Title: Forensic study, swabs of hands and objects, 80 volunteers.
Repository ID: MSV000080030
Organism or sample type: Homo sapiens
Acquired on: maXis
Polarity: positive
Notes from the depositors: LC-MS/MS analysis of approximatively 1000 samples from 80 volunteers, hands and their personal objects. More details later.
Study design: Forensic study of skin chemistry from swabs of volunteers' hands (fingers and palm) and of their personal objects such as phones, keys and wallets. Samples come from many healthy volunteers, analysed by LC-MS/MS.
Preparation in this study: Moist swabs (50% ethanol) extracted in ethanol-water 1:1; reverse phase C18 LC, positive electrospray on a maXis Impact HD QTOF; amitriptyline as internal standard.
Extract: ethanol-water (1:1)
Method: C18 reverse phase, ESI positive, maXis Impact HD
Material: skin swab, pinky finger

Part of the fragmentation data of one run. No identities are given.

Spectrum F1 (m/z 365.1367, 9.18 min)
mass=82.9478, height=3796
mass=89.0618, height=3860
mass=90.9767, height=7217
mass=101.0587, height=3923
mass=169.0081, height=3923
mass=228.0193, height=3164
mass=251.9143, height=3418
mass=297.9950, height=3418
mass=325.2298, height=3987
mass=365.1343, height=10000

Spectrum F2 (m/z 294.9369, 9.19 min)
mass=90.9742, height=5301
mass=97.1015, height=4392
mass=103.0770, height=3938
mass=107.9653, height=4165
mass=158.9588, height=10000
mass=211.0425, height=3484
mass=226.9486, height=7121
mass=226.9729, height=3788
mass=253.8932, height=3938
mass=278.2251, height=4242

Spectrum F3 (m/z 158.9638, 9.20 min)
mass=90.9773, height=10000
mass=135.9925, height=1724
mass=141.9300, height=2107

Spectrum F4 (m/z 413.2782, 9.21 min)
mass=116.0447, height=4631
mass=175.1175, height=5737
mass=190.8940, height=4631
mass=367.1046, height=4631
mass=368.2100, height=3677
mass=410.0920, height=4192
mass=411.2759, height=7500
mass=411.3288, height=4631
mass=411.3622, height=4043
mass=413.2781, height=10000

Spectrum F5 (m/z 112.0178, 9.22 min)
mass=88.0053, height=4780
mass=88.9999, height=8604
mass=97.0106, height=10000
mass=99.9129, height=2206
mass=100.0128, height=9043
mass=101.0137, height=9189
mass=106.0141, height=5439
mass=109.0194, height=5293
mass=110.0142, height=5811
mass=112.0200, height=4192

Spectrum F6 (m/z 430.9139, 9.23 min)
mass=120.9850, height=2629
mass=149.0314, height=3506
mass=158.9628, height=5825
mass=166.0005, height=3145
mass=175.0884, height=2886
mass=215.8898, height=3247
mass=226.9507, height=10000
mass=407.2906, height=2732
mass=429.2552, height=2834
mass=429.3123, height=2732

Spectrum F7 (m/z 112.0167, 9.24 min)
mass=80.0052, height=6665
mass=88.0025, height=10000
mass=88.0161, height=5146
mass=97.0085, height=4856
mass=98.0051, height=6738
mass=99.0068, height=4492
mass=100.0139, height=4058
mass=101.0095, height=5723
mass=106.0097, height=5000
mass=109.0171, height=4639

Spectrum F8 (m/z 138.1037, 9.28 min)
mass=83.0529, height=5591
mass=111.0669, height=4575
mass=116.9735, height=5254
mass=126.9651, height=2712
mass=138.1031, height=10000

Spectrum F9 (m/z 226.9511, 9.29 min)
mass=90.9773, height=10000
mass=99.9706, height=2242
mass=101.9620, height=1691
mass=109.0649, height=1729
mass=118.9644, height=1729
mass=140.9956, height=1802
mass=158.9393, height=1729
mass=158.9612, height=7207
mass=161.9668, height=2537
mass=184.9767, height=2206

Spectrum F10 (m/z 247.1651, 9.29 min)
mass=111.0774, height=4038
mass=124.0839, height=10000
mass=137.1237, height=5127
mass=188.9963, height=3142
mass=190.1367, height=5000
mass=202.1456, height=3398
mass=204.9789, height=2179
mass=218.0861, height=2435
mass=222.9938, height=2756
mass=247.1615, height=3462

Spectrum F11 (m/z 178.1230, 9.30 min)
mass=119.0382, height=2356
mass=119.0534, height=2617
mass=149.9795, height=2408
mass=161.1069, height=2303
mass=178.1204, height=10000

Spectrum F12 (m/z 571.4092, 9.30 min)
mass=90.9761, height=9419
mass=107.9632, height=8984
mass=121.1053, height=8408
mass=171.1001, height=9854
mass=242.0737, height=10000
mass=298.8777, height=9854
mass=341.1730, height=8408
mass=377.8040, height=8262
mass=536.9932, height=9419
mass=548.5015, height=9277

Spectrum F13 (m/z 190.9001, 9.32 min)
mass=104.0059, height=7800
mass=122.9211, height=7459
mass=151.0963, height=9493
mass=167.9346, height=3222
mass=190.9023, height=10000

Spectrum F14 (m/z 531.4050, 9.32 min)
mass=104.9992, height=5640
mass=123.0108, height=4211
mass=125.0015, height=2482
mass=183.9866, height=2520
mass=269.9382, height=2556
mass=291.1978, height=5752
mass=326.0043, height=2593
mass=529.3460, height=2632
mass=529.3829, height=3232
mass=531.4106, height=10000

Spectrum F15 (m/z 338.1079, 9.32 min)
mass=132.9242, height=5498
mass=153.0968, height=4914
mass=196.9393, height=5000
mass=230.9975, height=4416
mass=240.2397, height=5165
mass=242.8472, height=4667
mass=268.9658, height=5082
mass=277.1383, height=4832
mass=309.0350, height=4581
mass=338.1101, height=10000

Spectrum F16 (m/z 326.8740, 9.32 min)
mass=90.9772, height=6440
mass=158.9610, height=7397
mass=216.9131, height=8354
mass=220.9368, height=8628
mass=224.8632, height=7124
mass=228.8965, height=10000
mass=233.9466, height=6440
mass=252.9057, height=8354
mass=263.8896, height=6851
mass=325.1936, height=6987

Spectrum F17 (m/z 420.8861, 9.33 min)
mass=96.9252, height=6860
mass=97.0661, height=5586
mass=126.0304, height=6567
mass=152.0361, height=7158
mass=192.8929, height=6860
mass=216.9255, height=10000
mass=226.9485, height=9019
mass=341.2534, height=6274
mass=418.2511, height=5786
mass=419.1582, height=6372

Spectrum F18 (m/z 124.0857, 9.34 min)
mass=123.1040, height=633
mass=123.1331, height=160
mass=123.9715, height=365
mass=123.9900, height=579
mass=124.0307, height=1105
mass=124.0861, height=10000
mass=124.1384, height=134
mass=124.1539, height=134

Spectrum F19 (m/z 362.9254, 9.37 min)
mass=90.9755, height=3560
mass=158.9637, height=4685
mass=224.9888, height=3560
mass=226.9500, height=10000
mass=290.1039, height=3154
mass=299.2008, height=2388
mass=319.1462, height=2433
mass=323.9298, height=2388
mass=361.2021, height=2837
mass=361.3568, height=2343

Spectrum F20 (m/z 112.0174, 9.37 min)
mass=88.0013, height=8896
mass=97.0099, height=8896
mass=97.1211, height=2803
mass=100.0120, height=5363
mass=101.0108, height=8533
mass=105.0501, height=4877
mass=109.0213, height=9143
mass=110.0198, height=5000
mass=112.0180, height=10000

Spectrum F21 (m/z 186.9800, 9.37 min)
mass=101.9580, height=4380
mass=116.9695, height=3787
mass=118.9667, height=3491
mass=119.9744, height=6094
mass=120.9588, height=3965
mass=127.9683, height=3669
mass=142.9931, height=3196
mass=145.9573, height=10000
mass=163.9627, height=7100
mass=181.9751, height=6509

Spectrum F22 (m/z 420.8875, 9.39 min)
mass=90.9772, height=4385
mass=115.1108, height=4846
mass=158.9585, height=10000
mass=184.9779, height=4922
mass=226.9470, height=6230
mass=241.9687, height=4539
mass=338.1115, height=4768
mass=355.0140, height=4614
mass=390.2070, height=4922
mass=419.2617, height=4922

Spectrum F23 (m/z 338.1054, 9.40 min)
mass=90.9838, height=4720
mass=115.0703, height=4720
mass=123.1285, height=7193
mass=132.9864, height=8313
mass=237.7754, height=5955
mass=257.1856, height=4831
mass=299.1115, height=5617
mass=336.2072, height=10000
mass=336.4056, height=7753
mass=338.1034, height=8873

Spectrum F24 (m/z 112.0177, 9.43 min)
mass=79.0004, height=4480
mass=79.9947, height=6079
mass=89.0000, height=4080
mass=97.0135, height=6001
mass=98.0008, height=4641
mass=100.0114, height=4480
mass=101.0108, height=8560
mass=106.0100, height=10000
mass=109.0189, height=7119
mass=110.0181, height=5200

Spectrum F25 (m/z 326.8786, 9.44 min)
mass=90.9772, height=10000
mass=126.0240, height=3420
mass=147.0772, height=3677
mass=158.9776, height=4451
mass=159.9660, height=3806
mass=221.8719, height=3613
mass=243.8835, height=3613
mass=261.9002, height=3806
mass=279.9031, height=4451
mass=286.0721, height=3743

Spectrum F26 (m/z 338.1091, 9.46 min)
mass=82.9461, height=2242
mass=142.9408, height=2476
mass=151.0941, height=3456
mass=158.9618, height=2476
mass=200.8701, height=2429
mass=217.1185, height=2569
mass=226.9562, height=3551
mass=255.1810, height=2710
mass=319.2842, height=2615
mass=338.1071, height=10000

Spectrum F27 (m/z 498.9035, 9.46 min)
mass=90.9769, height=5415
mass=137.1354, height=4587
mass=167.1089, height=5869
mass=213.9200, height=6787
mass=226.9423, height=10000
mass=247.9921, height=4771
mass=362.9319, height=5137
mass=362.9647, height=5781
mass=364.8608, height=4771
mass=458.3736, height=5229

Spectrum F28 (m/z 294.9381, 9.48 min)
mass=90.9758, height=5278
mass=122.0742, height=3318
mass=158.9654, height=10000
mass=160.9632, height=5142
mass=215.1896, height=2477
mass=226.9162, height=2056
mass=226.9517, height=5376
mass=227.0840, height=2477
mass=228.9571, height=2524
mass=233.1875, height=2336

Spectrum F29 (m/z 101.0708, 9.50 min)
mass=93.0010, height=3333
mass=101.0714, height=10000

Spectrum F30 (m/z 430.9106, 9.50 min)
mass=147.1134, height=4241
mass=158.9673, height=3481
mass=190.9024, height=4495
mass=224.1191, height=3545
mass=226.9478, height=10000
mass=258.0024, height=3860
mass=389.7596, height=3672
mass=428.2948, height=3796
mass=429.2500, height=3923
mass=429.3052, height=5571

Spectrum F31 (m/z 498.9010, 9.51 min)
mass=158.9580, height=4297
mass=175.9604, height=4929
mass=184.8887, height=5068
mass=197.9257, height=5142
mass=226.9538, height=10000
mass=238.1128, height=4014
mass=246.1238, height=4084
mass=294.9320, height=4719
mass=470.3855, height=4436
mass=496.3869, height=4226

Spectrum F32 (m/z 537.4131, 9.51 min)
mass=175.1255, height=3987
mass=205.0759, height=3496
mass=206.8819, height=3374
mass=230.8681, height=3435
mass=363.7826, height=4050
mass=471.8093, height=3743
mass=489.8109, height=10000
mass=490.8089, height=3682
mass=534.3803, height=3743
mass=537.4062, height=5522

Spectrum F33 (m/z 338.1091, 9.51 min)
mass=80.9451, height=3772
mass=135.0137, height=3948
mass=172.9828, height=3685
mass=210.1139, height=3858
mass=232.9964, height=3772
mass=243.1824, height=5703
mass=269.1360, height=4210
mass=279.0118, height=4562
mass=296.2136, height=3948
mass=338.1079, height=10000

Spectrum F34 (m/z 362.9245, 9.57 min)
mass=90.9768, height=4683
mass=107.9633, height=2817
mass=158.9642, height=2363
mass=162.0141, height=2546
mass=194.1155, height=2455
mass=226.9502, height=10000
mass=296.8708, height=2363
mass=320.8818, height=2681
mass=329.1675, height=2500
mass=361.1767, height=5684

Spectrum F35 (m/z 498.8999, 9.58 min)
mass=90.9769, height=5036
mass=158.9562, height=5987
mass=184.8914, height=5105
mass=226.9536, height=10000
mass=300.9503, height=5036
mass=333.1613, height=3947
mass=418.4024, height=3947
mass=480.4465, height=3947
mass=496.3082, height=4286
mass=497.1722, height=4220

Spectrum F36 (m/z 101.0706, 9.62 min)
mass=78.9666, height=300
mass=92.6158, height=650
mass=101.0713, height=10000

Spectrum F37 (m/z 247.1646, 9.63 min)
mass=93.9598, height=3674
mass=120.9892, height=3572
mass=122.0674, height=3215
mass=122.9012, height=3315
mass=124.0871, height=10000
mass=147.0166, height=3469
mass=148.0838, height=2500
mass=182.9822, height=3521
mass=203.1555, height=2805
mass=247.1642, height=2551

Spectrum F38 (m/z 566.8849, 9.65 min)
mass=121.0966, height=5000
mass=156.9881, height=4922
mass=158.9652, height=4153
mass=230.8741, height=4307
mass=263.8722, height=4614
mass=309.1404, height=4614
mass=360.9641, height=4692
mass=362.9170, height=10000
mass=430.9140, height=5693
mass=487.0560, height=4231

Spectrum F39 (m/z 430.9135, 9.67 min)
mass=90.9762, height=2642
mass=125.0329, height=1772
mass=158.9624, height=1639
mass=226.9496, height=10000
mass=294.9423, height=3210
mass=315.0721, height=1973
mass=428.2471, height=1873
mass=428.3541, height=1672
mass=429.2948, height=1907
mass=429.3232, height=2710

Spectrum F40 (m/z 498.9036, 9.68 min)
mass=96.1033, height=3235
mass=101.0648, height=3706
mass=158.9613, height=10000
mass=224.0418, height=3235
mass=226.9500, height=5527
mass=243.9380, height=3882
mass=247.7983, height=3293
mass=294.9355, height=3530
mass=362.9272, height=3472
mass=496.3217, height=4177

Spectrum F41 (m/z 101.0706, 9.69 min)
mass=92.5491, height=2881
mass=101.0711, height=10000

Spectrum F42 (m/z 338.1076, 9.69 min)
mass=80.9523, height=5095
mass=83.9012, height=7021
mass=116.9739, height=4134
mass=177.1014, height=4521
mass=184.9158, height=4711
mass=266.1571, height=4521
mass=293.0948, height=5961
mass=310.9047, height=4328
mass=334.2291, height=4616
mass=338.1053, height=10000

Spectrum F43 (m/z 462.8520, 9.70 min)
mass=87.0437, height=5171
mass=158.9620, height=10000
mass=190.0327, height=5259
mass=195.9646, height=5776
mass=200.9492, height=8188
mass=202.8870, height=4827
mass=226.9499, height=6982
mass=238.9142, height=4656
mass=256.9576, height=6035
mass=339.1862, height=5259

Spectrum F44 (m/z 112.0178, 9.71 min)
mass=83.9977, height=6458
mass=96.9901, height=5731
mass=97.0116, height=7084
mass=98.0147, height=6357
mass=101.0130, height=8437
mass=106.0183, height=10000
mass=109.0170, height=6878

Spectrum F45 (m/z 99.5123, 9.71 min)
mass=92.9761, height=2018
mass=97.0136, height=3333
mass=99.5111, height=10000

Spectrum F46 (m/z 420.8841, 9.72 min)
mass=90.9744, height=5518
mass=132.9843, height=6782
mass=158.9649, height=6323
mass=171.1316, height=6782
mass=181.9517, height=5747
mass=184.8985, height=7012
mass=195.0419, height=6094
mass=216.9217, height=7241
mass=226.9519, height=10000
mass=330.1930, height=8506

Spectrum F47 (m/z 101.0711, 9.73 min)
mass=98.0047, height=2339
mass=101.0720, height=10000

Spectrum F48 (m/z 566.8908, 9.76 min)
mass=80.9540, height=4177
mass=97.0643, height=2722
mass=158.9622, height=5117
mass=172.9748, height=2957
mass=173.1187, height=3052
mass=226.9517, height=10000
mass=336.9198, height=3943
mass=338.9882, height=3193
mass=428.0945, height=3098
mass=453.1325, height=3286

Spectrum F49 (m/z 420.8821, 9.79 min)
mass=146.9832, height=2487
mass=148.9322, height=3213
mass=150.9354, height=3315
mass=181.0169, height=3057
mass=216.9242, height=10000
mass=218.9160, height=6270
mass=226.9482, height=5283
mass=337.0915, height=3005
mass=378.2449, height=2435
mass=405.3196, height=2383

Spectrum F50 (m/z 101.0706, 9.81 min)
mass=100.1773, height=797
mass=100.3704, height=354
mass=101.0711, height=10000

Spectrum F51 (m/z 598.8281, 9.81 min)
mass=90.9798, height=4600
mass=103.0668, height=3867
mass=125.0393, height=4333
mass=226.9552, height=10000
mass=283.1940, height=3601
mass=294.9263, height=4199
mass=362.9377, height=4399
mass=365.7760, height=3601
mass=395.0354, height=4067
mass=506.8675, height=3799

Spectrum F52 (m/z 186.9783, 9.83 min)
mass=101.9606, height=4294
mass=103.9730, height=3960
mass=112.8674, height=1879
mass=116.9479, height=3354
mass=116.9694, height=2820
mass=119.9715, height=3960
mass=129.9705, height=2214
mass=140.0770, height=1744
mass=145.9530, height=10000
mass=163.9651, height=6777

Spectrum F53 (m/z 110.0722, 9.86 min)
mass=88.0088, height=10000
mass=98.9615, height=6818

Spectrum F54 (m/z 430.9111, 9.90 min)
mass=90.9768, height=3103
mass=158.9624, height=2625
mass=163.0020, height=1666
mass=225.0837, height=1479
mass=226.9498, height=10000
mass=227.9561, height=2854
mass=294.9329, height=2271
mass=362.9337, height=1417
mass=428.3124, height=1687
mass=428.3408, height=1395

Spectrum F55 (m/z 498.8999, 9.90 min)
mass=90.9746, height=3650
mass=92.1228, height=1663
mass=158.9621, height=7393
mass=226.9516, height=10000
mass=282.8894, height=1432
mass=294.9349, height=1779
mass=294.9857, height=1848
mass=362.9275, height=2656
mass=364.9359, height=1409
mass=463.7851, height=2240

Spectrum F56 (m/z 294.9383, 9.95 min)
mass=90.9762, height=3474
mass=158.9626, height=4417
mass=212.1123, height=1514
mass=214.0997, height=1166
mass=225.1139, height=1191
mass=226.9494, height=10000
mass=259.1945, height=1141
mass=272.9549, height=1588
mass=293.0773, height=1340
mass=293.1420, height=1216

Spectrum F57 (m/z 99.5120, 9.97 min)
mass=79.0193, height=1178
mass=86.8784, height=987
mass=87.0046, height=6128
mass=88.0041, height=2915
mass=88.0241, height=1768
mass=88.9990, height=1399
mass=91.0101, height=1503
mass=97.0101, height=10000
mass=97.0288, height=3093
mass=98.0055, height=4905

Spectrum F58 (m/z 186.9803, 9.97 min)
mass=95.0865, height=1951
mass=100.9563, height=1870
mass=117.9783, height=4553
mass=119.9742, height=10000
mass=129.9700, height=5635
mass=144.9975, height=2114
mass=145.9516, height=4771
mass=162.0137, height=1870
mass=163.9663, height=9185
mass=181.9777, height=2493

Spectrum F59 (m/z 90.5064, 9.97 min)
mass=77.9998, height=557
mass=79.0177, height=3630
mass=79.0408, height=684
mass=87.0039, height=776
mass=88.0039, height=2272
mass=88.0227, height=10000
mass=89.0010, height=1122

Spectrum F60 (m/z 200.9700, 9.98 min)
mass=115.9824, height=4385
mass=133.9878, height=4658
mass=138.9669, height=10000
mass=161.0108, height=4863
mass=162.0061, height=4863
mass=177.9818, height=8354
mass=179.1065, height=5342
mass=179.9535, height=4795
mass=180.0229, height=5068
mass=195.9899, height=4590

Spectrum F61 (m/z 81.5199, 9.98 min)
mass=79.0171, height=10000
mass=79.5364, height=305
mass=79.7351, height=305

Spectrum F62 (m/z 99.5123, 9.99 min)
mass=78.0035, height=3479
mass=79.0167, height=2842
mass=87.0037, height=7622
mass=88.0065, height=4934
mass=88.0234, height=5967
mass=89.0045, height=1763
mass=96.0103, height=4583
mass=97.0090, height=10000
mass=97.0273, height=2974
mass=98.0091, height=3062

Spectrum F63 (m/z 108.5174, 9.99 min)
mass=77.0042, height=3271
mass=86.0093, height=5679
mass=87.0048, height=10000
mass=89.0094, height=2030
mass=96.0117, height=1842
mass=97.0076, height=1992
mass=98.0100, height=4324
mass=99.0110, height=2932
mass=99.9329, height=1354
mass=106.0305, height=2444

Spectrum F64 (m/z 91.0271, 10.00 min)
mass=74.9768, height=456
mass=79.0183, height=2937
mass=81.0149, height=400
mass=88.0231, height=10000
mass=88.0667, height=444
mass=89.0000, height=500
